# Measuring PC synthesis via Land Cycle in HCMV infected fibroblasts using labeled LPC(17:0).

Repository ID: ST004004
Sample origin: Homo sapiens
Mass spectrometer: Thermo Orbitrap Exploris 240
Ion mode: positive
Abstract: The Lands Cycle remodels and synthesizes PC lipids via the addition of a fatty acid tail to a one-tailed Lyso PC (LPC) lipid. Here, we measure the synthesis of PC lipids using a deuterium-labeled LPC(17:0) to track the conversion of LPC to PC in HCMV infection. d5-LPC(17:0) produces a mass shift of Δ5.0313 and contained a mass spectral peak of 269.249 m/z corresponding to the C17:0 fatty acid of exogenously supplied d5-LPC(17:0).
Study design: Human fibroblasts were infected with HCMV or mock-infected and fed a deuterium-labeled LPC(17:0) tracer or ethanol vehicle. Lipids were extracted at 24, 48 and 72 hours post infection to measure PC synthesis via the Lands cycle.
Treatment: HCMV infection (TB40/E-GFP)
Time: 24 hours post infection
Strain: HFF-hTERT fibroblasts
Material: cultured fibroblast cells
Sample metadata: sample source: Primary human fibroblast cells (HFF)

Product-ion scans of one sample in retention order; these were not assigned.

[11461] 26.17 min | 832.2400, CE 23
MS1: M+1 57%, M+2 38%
mass  I
178.031  7
221.084  15
225.043  9
281.051  11
299.062  14
355.070  100
415.036  14
429.089  12

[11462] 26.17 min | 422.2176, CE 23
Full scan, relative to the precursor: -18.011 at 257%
mass  I
202.090  41
225.219  19
228.967  100
283.796  22

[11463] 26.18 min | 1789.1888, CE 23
mass  I
228.968  100
230.268  88
374.768  86
420.686  87
458.618  86
664.136  89
826.232  88
1295.501  90
1381.423  97
1504.211  90

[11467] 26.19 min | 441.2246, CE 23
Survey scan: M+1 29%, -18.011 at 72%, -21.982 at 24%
mass  I
63.073  3
106.869  3
228.970  6
234.920  3
285.808  3
326.361  3
441.225  100

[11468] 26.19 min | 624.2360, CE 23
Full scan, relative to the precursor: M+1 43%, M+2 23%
mass  I
234.827  83
417.980  84
420.293  84
431.295  94
435.019  87
568.008  100

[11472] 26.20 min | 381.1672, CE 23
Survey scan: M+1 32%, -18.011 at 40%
mass  I
53.763  5
59.394  5
62.793  6
72.151  6
84.141  6
125.226  5
131.543  5
207.347  6
361.430  7
372.664  6
381.167  100

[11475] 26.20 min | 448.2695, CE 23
mass  I
79.958  45
108.067  53
140.875  47
202.089  100
228.970  71

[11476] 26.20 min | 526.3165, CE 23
mass  I
68.084  100
173.897  79
208.190  72
247.195  75
308.696  81
324.168  83
324.192  85
349.806  74

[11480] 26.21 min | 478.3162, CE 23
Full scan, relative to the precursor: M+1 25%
mass  I
61.885  67
213.120  58
217.888  68
228.959  85
228.971  100
279.820  73
306.701  73
375.901  62

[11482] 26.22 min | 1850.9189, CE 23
mass  I
161.836  59
178.454  55
202.089  100
218.555  54
239.238  55
278.621  67
761.596  71
985.255  68
1522.385  66

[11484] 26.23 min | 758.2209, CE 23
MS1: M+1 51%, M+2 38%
mass  I
149.045  9
167.055  7
202.090  10
221.085  14
225.044  9
228.964  6
239.096  17
269.180  5
281.051  34
295.103  7
299.062  100
341.018  14
355.070  30
359.029  29
415.037  41
429.088  54
444.392  6
503.108  52

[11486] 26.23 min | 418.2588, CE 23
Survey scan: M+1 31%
mass  I
70.995  95
72.016  91
134.974  99
155.106  85
228.962  100
257.103  81

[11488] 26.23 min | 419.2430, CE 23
mass  I
60.931  18
88.978  18
202.078  100
248.190  18
407.688  17

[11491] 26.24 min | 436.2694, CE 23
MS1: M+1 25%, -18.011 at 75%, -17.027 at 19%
mass  I
72.892  16
88.978  22
94.087  14
202.078  100
205.191  15
237.290  16
265.786  15

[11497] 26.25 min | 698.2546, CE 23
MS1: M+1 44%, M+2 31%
mass  I
74.091  21
84.072  21
134.097  25
173.786  24
202.078  100
203.081  29
239.822  31
351.857  25
365.039  25
368.168  28
369.124  29
438.703  23
461.947  25
509.393  25
552.210  26
661.302  23
678.813  22

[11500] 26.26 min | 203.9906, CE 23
mass  I
52.921  16
87.885  17
128.887  19
202.034  23
202.078  91
203.991  100

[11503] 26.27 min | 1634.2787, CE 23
mass  I
166.258  18
173.335  18
202.078  100
242.080  19
300.980  19
305.318  19
317.104  18
324.403  21
370.252  20
385.168  22
451.348  21
492.380  21
622.312  23
783.418  19

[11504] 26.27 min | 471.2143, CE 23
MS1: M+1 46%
mass  I
57.928  13
79.900  13
98.956  15
112.104  15
202.078  87
203.082  13
228.965  23
368.254  14
421.301  17
462.172  13
465.271  13
471.213  100

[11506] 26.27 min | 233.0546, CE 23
mass  I
110.134  15
116.030  14
202.078  100
228.966  15
233.055  100

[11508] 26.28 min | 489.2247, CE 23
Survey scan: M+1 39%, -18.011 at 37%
mass  I
128.167  5
174.137  4
204.836  4
228.966  5
264.188  5
382.811  7
418.993  5
489.225  100

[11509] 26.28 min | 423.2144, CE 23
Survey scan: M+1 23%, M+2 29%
mass  I
79.008  4
108.134  4
139.855  5
163.899  5
367.822  4
423.214  100

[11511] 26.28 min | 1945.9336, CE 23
mass  I
163.386  23
168.613  23
228.971  100
256.761  21
481.999  24
863.900  22

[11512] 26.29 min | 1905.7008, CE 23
mass  I
152.467  73
232.050  81
388.914  100
614.140  74
647.195  77
892.417  86
949.401  74
1174.924  100
1335.275  84
1818.987  96

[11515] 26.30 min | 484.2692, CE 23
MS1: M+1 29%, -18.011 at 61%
mass  I
58.992  16
116.132  20
156.016  18
228.965  22
235.929  18
337.966  18
476.084  17
484.275  100

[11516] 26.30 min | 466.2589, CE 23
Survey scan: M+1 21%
mass  I
203.918  86
229.747  88
235.803  78
357.680  100
453.508  81

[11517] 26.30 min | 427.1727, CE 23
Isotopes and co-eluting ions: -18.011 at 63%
mass  I
226.212  13
272.784  13
274.273  14
427.172  100

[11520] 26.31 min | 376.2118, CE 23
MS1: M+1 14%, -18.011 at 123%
mass  I
50.495  61
57.254  68
68.560  58
80.656  70
88.979  67
94.320  69
107.337  55
107.453  64
127.641  93
157.678  59
160.461  62
164.329  72
182.340  69
250.629  70
376.212  100

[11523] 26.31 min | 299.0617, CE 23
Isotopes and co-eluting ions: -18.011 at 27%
mass  I
64.973  43
164.179  43
165.018  51
177.161  40
225.127  100
228.960  92
228.975  99
299.062  90

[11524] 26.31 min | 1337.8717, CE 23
mass  I
241.168  78
255.817  78
301.938  76
604.871  81
628.682  83
643.211  74
972.972  100

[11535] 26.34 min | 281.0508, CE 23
mass  I
55.041  23
117.041  23
127.902  24
142.061  24
221.179  26
257.152  28
281.051  100
